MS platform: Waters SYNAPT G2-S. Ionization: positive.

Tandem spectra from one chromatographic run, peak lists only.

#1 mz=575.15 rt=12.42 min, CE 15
> 50 %: 575.15
15–50 %: 575.42,575.29
≤ 15 %: 575.46,501.13,482.10,481.10,419.14,343.10,231.04

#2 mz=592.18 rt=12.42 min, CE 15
> 50 %: 575.15
15–50 %: 576.15
≤ 15 %: 592.40,577.16,482.10,481.10,419.14,405.06,325.09,231.04

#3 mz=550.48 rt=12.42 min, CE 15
> 50 %: 550.48
15–50 %: 418.37,227.22
≤ 15 %: 419.36,400.35,371.33,215.11,177.09,121.02,119.02

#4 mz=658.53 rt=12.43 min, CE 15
> 50 %: 227.22
15–50 %: 658.53,228.22
≤ 15 %: 643.61,642.50,641.50

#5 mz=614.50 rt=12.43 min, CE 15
> 50 %: 227.22
15–50 %: 228.22
≤ 15 %: 614.50,597.47

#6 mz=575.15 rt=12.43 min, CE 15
> 50 %: 575.15
15–50 %: 575.42,575.29
≤ 15 %: 481.10,419.14,405.06,343.10,215.04,141.08,123.13

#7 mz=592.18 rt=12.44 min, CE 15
> 50 %: 575.15
15–50 %: 576.15
≤ 15 %: 592.40,577.15,481.10,419.14,231.04,152.07

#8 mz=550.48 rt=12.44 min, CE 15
> 50 %: 550.48
15–50 %: 418.37,227.22
≤ 15 %: 550.67,419.38,400.35,215.11,187.07,177.09,121.02

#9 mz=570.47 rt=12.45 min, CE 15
> 50 %: 227.22
≤ 15 %: 570.47,553.44,228.22

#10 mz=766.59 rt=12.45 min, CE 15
> 50 %: 766.59
15–50 %: 749.57,291.25
≤ 15 %: 750.57,292.26,247.23,163.12,147.09,133.10,89.07

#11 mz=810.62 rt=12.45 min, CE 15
> 50 %: 810.62
15–50 %: 793.60
≤ 15 %: 794.60,292.26,291.26,247.23,177.13,133.10,89.07,87.05

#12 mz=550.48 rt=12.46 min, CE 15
> 50 %: 550.48
15–50 %: 418.37,227.22
≤ 15 %: 401.36,382.34,215.11,177.09,165.05,149.06,121.02
